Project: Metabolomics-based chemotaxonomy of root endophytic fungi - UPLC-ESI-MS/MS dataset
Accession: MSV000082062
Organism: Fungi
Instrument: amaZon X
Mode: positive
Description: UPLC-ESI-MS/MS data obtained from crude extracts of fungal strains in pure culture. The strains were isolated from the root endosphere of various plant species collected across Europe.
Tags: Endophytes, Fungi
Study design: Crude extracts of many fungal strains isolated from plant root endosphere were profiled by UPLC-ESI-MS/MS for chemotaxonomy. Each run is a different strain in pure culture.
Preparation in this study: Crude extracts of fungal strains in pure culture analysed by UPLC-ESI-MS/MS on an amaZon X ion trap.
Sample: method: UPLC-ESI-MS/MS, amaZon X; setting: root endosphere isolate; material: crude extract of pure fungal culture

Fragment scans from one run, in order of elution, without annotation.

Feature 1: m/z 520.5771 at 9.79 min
Other peaks (below 10%): 185.000 | Main peaks (above 10% of base peak): 184.052; 502.316; 503.310

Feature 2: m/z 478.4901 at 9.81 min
Other peaks (below 10%): 461.239 | Main peaks (above 10% of base peak): 337.241; 338.277; 459.242; 460.216

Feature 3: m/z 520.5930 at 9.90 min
Other peaks (below 10%): 504.349 | Main peaks (above 10% of base peak): 502.298; 503.305; 184.030

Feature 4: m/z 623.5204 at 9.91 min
Main peaks (above 10% of base peak): 605.328; 485.164; 569.210; 519.273; 391.294; 423.158; 381.102; 501.323; 441.179; 477.184; 467.220; 495.154; 349.213; 576.148; 570.315; 491.301; 604.170; 551.146; 587.226; 607.432; 601.791; 372.197; 363.109; 525.128; 478.168; 395.210; 349.013; 389.400

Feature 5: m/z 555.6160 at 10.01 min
Main peaks (above 10% of base peak): 511.246; 415.266; 539.465; 521.364; 537.383; 537.125; 536.457; 468.309; 536.097; 389.203; 332.128; 494.307; 524.741; 253.197; 496.386; 409.337; 538.413; 510.172; 321.273; 457.254; 405.186; 493.217; 379.139; 375.709; 538.159; 495.263; 467.314; 181.053

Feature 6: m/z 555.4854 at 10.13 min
Main peaks (above 10% of base peak): 537.267; 511.158; 536.297; 539.425; 467.117; 525.693; 538.368; 449.085; 493.307; 298.334; 544.584; 390.899; 466.413; 392.178; 465.022; 471.291; 482.304; 523.116; 425.369; 355.060; 375.147; 520.353; 538.513; 550.397; 523.709; 455.084; 481.291; 494.376

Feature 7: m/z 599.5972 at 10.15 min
Other peaks (below 10%): 413.348; 581.469; 244.108; 227.076; 563.491; 565.464; 429.303; 563.224 | Main peaks (above 10% of base peak): 582.473; 583.426; 584.430; 412.418; 171.101; 555.284; 580.286

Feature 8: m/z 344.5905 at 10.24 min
Other peaks (below 10%): 282.267; 298.267; 103.102; 121.052; 162.985 | Main peaks (above 10% of base peak): 300.306; 120.084; 102.078; 301.238

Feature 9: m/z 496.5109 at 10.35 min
Main peaks (above 10% of base peak): 478.336; 479.332; 184.044

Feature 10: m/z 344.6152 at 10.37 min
Other peaks (below 10%): 241.209; 298.179; 173.056; 180.991; 286.311; 327.339; 313.099 | Main peaks (above 10% of base peak): 120.121; 240.172; 102.111; 300.229; 326.996; 326.046; 317.063; 190.147; 328.177; 187.192; 309.213; 244.808

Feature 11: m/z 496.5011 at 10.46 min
Other peaks (below 10%): 477.312; 459.328; 460.256; 468.094; 339.198; 340.330 | Main peaks (above 10% of base peak): 478.281; 479.312; 184.044; 480.282

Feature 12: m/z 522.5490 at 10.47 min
Other peaks (below 10%): 184.991; 503.332 | Main peaks (above 10% of base peak): 184.012; 504.339; 505.255

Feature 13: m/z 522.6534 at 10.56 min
Other peaks (below 10%): 506.313 | Main peaks (above 10% of base peak): 504.343; 184.034; 505.305

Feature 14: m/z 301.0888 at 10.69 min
Other peaks (below 10%): 159.111; 265.175; 254.186; 151.116; 188.944; 218.895; 297.990; 115.001; 236.830; 253.116; 170.920; 156.116; 220.835; 144.991; 241.245 | Main peaks (above 10% of base peak): 282.286; 270.215; 283.261; 244.946; 271.169

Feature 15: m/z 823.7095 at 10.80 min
Other peaks (below 10%): 678.241; 441.188; 424.204; 551.199; 641.237; 821.425; 495.203; 771.230; 605.222; 696.369; 442.165; 405.217; 478.181; 552.143; 695.430 | Main peaks (above 10% of base peak): 623.212; 769.327; 569.158; 677.300; 751.318; 423.144; 752.327; 624.253; 695.273; 570.168; 477.258; 770.331; 369.055

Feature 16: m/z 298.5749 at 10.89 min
Main peaks (above 10% of base peak): 282.303; 279.091; 254.272; 279.221; 137.176; 215.145

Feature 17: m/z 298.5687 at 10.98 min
Other peaks (below 10%): 129.173; 183.021 | Main peaks (above 10% of base peak): 279.143; 130.991; 268.247; 281.116; 243.150; 280.221; 279.338; 261.178; 262.052

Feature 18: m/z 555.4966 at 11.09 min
Main peaks (above 10% of base peak): 371.182; 537.246; 539.328; 511.266; 511.079; 379.200; 409.149; 467.268; 405.141; 464.304; 538.371; 375.226; 327.286; 423.184; 512.107; 495.404; 501.399; 209.962; 536.163; 537.479; 474.386; 538.997; 363.397; 506.175; 496.209; 355.241; 175.084; 536.591

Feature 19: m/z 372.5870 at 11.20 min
Other peaks (below 10%): 354.214; 268.287; 325.085; 326.331; 283.290; 355.102; 269.220; 311.236; 355.931 | Main peaks (above 10% of base peak): 328.389; 120.111; 329.332; 353.391; 118.143

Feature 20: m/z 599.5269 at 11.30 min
Other peaks (below 10%): 493.215; 559.157; 501.230; 408.319; 257.190; 513.083; 553.040; 405.180; 401.327; 300.740; 407.210; 556.290; 344.123 | Main peaks (above 10% of base peak): 583.328; 415.201; 555.211; 581.188; 584.459; 581.503; 256.984; 582.358; 580.461; 177.034; 449.200; 537.173; 301.121; 283.087; 540.300

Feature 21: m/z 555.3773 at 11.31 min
Other peaks (below 10%): 449.179; 177.105; 536.354; 540.340; 495.259; 256.741; 538.707; 534.491; 537.401; 478.556; 450.209; 396.253; 257.124; 451.285; 303.230; 317.084; 393.379; 512.439; 331.094; 283.201 | Main peaks (above 10% of base peak): 539.324; 538.300; 511.189; 537.206; 371.176; 493.313; 509.312; 522.069

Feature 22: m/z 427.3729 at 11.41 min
Other peaks (below 10%): 283.235; 243.201; 325.219; 249.096; 297.182; 363.298; 286.104; 267.170; 203.164; 301.195; 407.190; 147.088; 257.099; 382.225; 207.016; 185.070; 229.221; 175.080 | Main peaks (above 10% of base peak): 365.181; 409.297; 366.193; 303.181; 285.135; 408.328; 391.251; 410.280; 281.050; 367.219

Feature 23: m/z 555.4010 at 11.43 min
Main peaks (above 10% of base peak): 511.233; 539.325; 300.051; 536.245; 405.153; 538.854; 538.236; 535.312; 540.363; 372.245; 371.215; 283.106; 423.116; 467.197; 494.143; 427.303; 509.239; 485.365; 537.181; 512.386; 553.121; 422.397; 408.492; 353.269; 301.117; 535.707; 250.116; 547.460

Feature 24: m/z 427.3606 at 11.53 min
Other peaks (below 10%): 381.339; 247.164; 381.135; 321.146; 379.205; 315.116; 239.149 | Main peaks (above 10% of base peak): 409.274; 365.169; 407.249; 303.240; 391.235; 408.303; 366.138; 410.203; 281.146; 309.202; 285.170; 283.114; 301.161; 389.241; 418.164; 324.337; 325.260; 215.033; 311.283; 408.093; 307.204

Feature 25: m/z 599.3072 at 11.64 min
Main peaks (above 10% of base peak): 555.161; 415.251; 581.183; 509.324; 556.296; 580.253; 553.329; 560.291; 416.240; 537.303; 554.315; 315.207; 510.273; 511.237; 465.257; 467.152; 551.272; 423.155; 581.326; 579.312; 298.187; 283.131; 561.241; 375.355; 565.735; 597.119; 536.808; 572.236

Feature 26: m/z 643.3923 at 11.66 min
Other peaks (below 10%): 606.210 | Main peaks (above 10% of base peak): 459.214; 599.250; 556.279; 624.379; 460.290; 623.429; 597.171; 555.196; 626.455; 582.205; 553.350; 581.270; 511.193; 625.142; 557.204; 641.178; 567.523; 558.709; 315.330; 271.216; 493.178; 612.308; 600.270; 507.241; 623.992; 196.106; 609.523

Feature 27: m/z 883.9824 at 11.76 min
Main peaks (above 10% of base peak): 839.575; 701.451; 862.717; 863.318; 840.605; 796.564; 613.324; 599.307

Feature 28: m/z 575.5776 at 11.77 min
Main peaks (above 10% of base peak): 393.185; 557.371; 565.648; 517.209; 312.241; 558.394; 560.213; 489.302; 399.178; 403.429; 349.189; 383.209; 565.210; 559.474; 531.310; 347.073; 231.146; 474.148; 243.053; 476.148; 557.038; 400.084; 459.244; 532.303; 556.328; 358.272; 513.616; 411.180

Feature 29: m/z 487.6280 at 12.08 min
Other peaks (below 10%): 469.401; 299.957 | Main peaks (above 10% of base peak): 443.271; 395.835; 285.116; 421.366; 305.178; 287.054; 319.147; 468.146; 303.084; 471.334; 187.927

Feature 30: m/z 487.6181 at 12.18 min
Main peaks (above 10% of base peak): 470.405; 469.225; 443.921; 401.325; 374.210; 439.272; 468.249; 468.491; 467.290; 399.249; 431.420; 185.115; 463.557; 261.075; 305.097; 453.366; 259.115; 339.272; 177.147; 468.810; 428.212; 313.240; 282.959; 472.457; 476.680; 469.655; 459.962; 248.272

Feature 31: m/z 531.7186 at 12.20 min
Main peaks (above 10% of base peak): 483.336; 515.304; 487.253; 513.302; 512.427; 521.398; 363.092; 232.209; 433.296; 478.241; 512.238; 470.272; 198.022; 359.113; 177.141; 283.139; 443.250; 496.231; 480.709; 458.329; 457.995; 500.411; 296.009; 514.377; 508.183; 523.330; 349.178; 402.742

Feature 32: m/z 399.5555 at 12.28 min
Main peaks (above 10% of base peak): 381.304; 383.083; 380.209; 316.271; 357.134; 379.252; 326.116; 382.397; 194.116; 287.043; 146.066; 204.133; 183.115; 340.303; 244.957; 313.212; 271.144; 327.227; 381.078; 251.308; 352.032; 380.397; 272.170; 253.191; 314.222; 183.991; 361.273; 210.145

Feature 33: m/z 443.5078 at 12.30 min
Main peaks (above 10% of base peak): 425.288; 427.270; 315.184; 426.375; 423.355; 424.275; 188.063; 407.304; 311.206; 397.292; 413.237; 337.183; 433.179; 381.322; 396.183; 211.055; 302.263; 379.204; 201.053; 391.362; 383.143; 406.309; 283.203; 399.255; 412.774; 409.371; 323.241; 164.147

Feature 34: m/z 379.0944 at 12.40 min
Main peaks (above 10% of base peak): 293.198; 195.077; 159.113; 253.129; 309.246; 157.124; 171.109; 133.065; 296.215; 251.145; 295.142; 283.266; 297.161; 185.109; 351.165; 359.116; 199.117; 294.205; 252.087; 197.060; 239.066; 196.103; 193.183; 269.166; 211.098; 143.088; 182.987; 227.135

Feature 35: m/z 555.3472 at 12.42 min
Main peaks (above 10% of base peak): 511.194; 371.249; 544.233; 517.259; 537.234; 419.208; 538.269; 300.120; 467.343; 512.259; 510.145; 449.224; 450.696; 303.091; 450.207; 465.333; 270.828; 420.178; 518.973; 496.110; 391.185; 468.276; 317.058; 513.420; 538.046; 497.055; 283.128; 535.393

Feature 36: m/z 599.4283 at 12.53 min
Main peaks (above 10% of base peak): 461.209; 462.267; 555.224; 582.296; 581.254; 580.333; 444.091; 512.271; 556.187; 553.386; 301.182; 372.115; 518.596; 554.270; 185.178; 385.428; 232.084; 554.743; 493.243; 552.266; 597.223; 483.994; 580.998; 555.866; 575.876; 580.513; 389.193; 204.960

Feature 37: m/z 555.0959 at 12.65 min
Main peaks (above 10% of base peak): 538.293; 535.335; 388.247; 536.242; 537.351; 371.170; 376.267; 511.165; 376.730; 419.137; 479.053; 517.252; 394.292; 518.304; 539.286; 510.372; 451.056; 377.175; 317.101; 547.350; 383.428; 291.084; 379.090; 393.197; 519.101; 277.022; 509.155; 536.539

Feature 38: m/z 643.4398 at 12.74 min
Other peaks (below 10%): 537.423; 582.275; 599.793; 624.938; 343.137; 265.013; 597.497; 221.017; 598.307; 371.104; 625.883; 533.210; 379.093; 624.337 | Main peaks (above 10% of base peak): 625.362; 599.285; 415.234; 626.352

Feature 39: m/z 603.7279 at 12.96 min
Other peaks (below 10%): 559.390; 515.330; 410.305; 566.302; 478.210 | Main peaks (above 10% of base peak): 483.283; 378.286; 453.304; 584.311; 523.287; 483.709; 411.209; 585.237; 587.260; 353.335; 463.889; 454.710; 559.928; 576.272; 602.115; 498.304; 472.463; 475.269; 503.120; 546.990; 375.149; 551.398; 393.120

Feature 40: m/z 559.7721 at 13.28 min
Main peaks (above 10% of base peak): 349.073; 515.288; 541.366; 557.460; 516.410; 337.209; 519.254; 434.334; 471.528; 471.272; 515.770

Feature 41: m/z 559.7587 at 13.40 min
Main peaks (above 10% of base peak): 459.221; 349.183; 315.102; 439.526; 411.459; 541.248; 557.993; 489.272; 557.206; 486.196; 395.087; 305.126; 555.217; 439.243; 551.284; 542.245; 529.304; 350.209; 259.147; 543.055; 499.428; 296.116; 500.338; 458.959; 552.084; 279.241; 479.303; 345.100

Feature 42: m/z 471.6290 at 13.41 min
Other peaks (below 10%): 452.243; 396.334; 342.083; 427.438; 261.066 | Main peaks (above 10% of base peak): 375.085; 206.084; 332.334; 192.209; 402.242; 451.335; 260.834; 460.304; 427.053; 399.240; 386.178; 397.334; 411.365; 267.084; 453.303; 454.395; 339.022

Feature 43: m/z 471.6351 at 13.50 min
Other peaks (below 10%): 300.147; 370.304; 358.267; 195.179; 198.115; 391.303; 363.272; 232.928; 461.711; 384.959; 454.346; 187.982; 313.241; 326.271; 467.662; 328.209; 159.053; 451.959 | Main peaks (above 10% of base peak): 467.193; 452.283; 451.226; 453.300; 469.373; 448.711; 213.007; 468.280; 468.111; 205.178

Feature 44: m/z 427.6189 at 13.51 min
Other peaks (below 10%): 411.310; 384.346; 255.187; 355.117; 408.217; 367.240; 391.221; 226.993; 365.298; 385.320; 243.300; 287.289; 298.303; 425.234; 408.946; 345.275; 393.147; 267.124; 212.053 | Main peaks (above 10% of base peak): 409.285; 410.347; 301.120; 423.263; 285.213; 303.259; 309.194; 339.063; 241.066

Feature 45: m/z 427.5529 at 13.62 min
Other peaks (below 10%): 325.109; 268.127; 365.193; 407.225; 339.146; 367.195; 269.053; 308.207; 159.103; 327.187; 200.803; 373.224; 343.293; 364.247; 384.120 | Main peaks (above 10% of base peak): 409.266; 267.162; 410.281; 391.255; 285.152; 383.239; 408.301; 289.170; 381.303; 303.206; 309.298; 392.253; 363.248

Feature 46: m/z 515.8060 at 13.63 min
Main peaks (above 10% of base peak): 511.258; 497.304; 423.084; 514.147; 513.234; 453.147; 496.278; 211.084; 271.272; 401.343; 499.471; 284.261; 258.104; 479.198; 415.038; 463.397; 512.110; 498.432; 420.273; 471.452; 460.376; 228.053; 457.222; 373.203; 310.211; 269.147; 471.221; 361.116

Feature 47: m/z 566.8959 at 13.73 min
Other peaks (below 10%): 385.745; 507.189; 359.259; 386.241; 254.064; 415.166; 489.221; 509.207 | Main peaks (above 10% of base peak): 387.214; 341.283; 388.208; 387.702; 342.298; 388.729

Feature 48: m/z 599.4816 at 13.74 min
Main peaks (above 10% of base peak): 581.209; 555.228; 582.397; 485.330; 486.290; 580.311; 581.432; 527.510; 487.182; 421.265; 487.370; 545.440; 449.169; 583.333; 415.166; 518.145; 537.175; 339.231; 405.209; 388.434; 420.657; 493.251; 411.304; 328.973; 440.303; 313.241; 191.178; 597.499

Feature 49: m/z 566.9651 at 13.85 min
Other peaks (below 10%): 388.262; 327.121; 357.264; 313.120; 550.766; 387.747; 549.455; 507.295; 537.344 | Main peaks (above 10% of base peak): 551.367; 387.254; 341.330

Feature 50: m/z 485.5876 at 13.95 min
Main peaks (above 10% of base peak): 468.277; 476.178; 467.506; 256.151; 292.998; 466.344; 456.397; 450.991; 273.147; 435.366; 318.326; 409.303; 424.428; 468.430; 316.272; 455.335; 255.054; 250.084; 444.053; 335.147; 426.303; 420.304; 231.146; 201.022; 449.053; 194.928; 441.152; 232.084

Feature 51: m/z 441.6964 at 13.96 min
Main peaks (above 10% of base peak): 233.121; 235.142; 189.094; 405.344; 423.370; 271.144; 309.120; 150.133; 315.244; 149.088; 399.209; 329.270; 147.089; 177.047; 422.400; 173.101; 247.006; 163.069; 275.220; 201.104; 191.097; 192.022; 170.969; 145.050; 187.151; 432.334; 133.097; 199.095
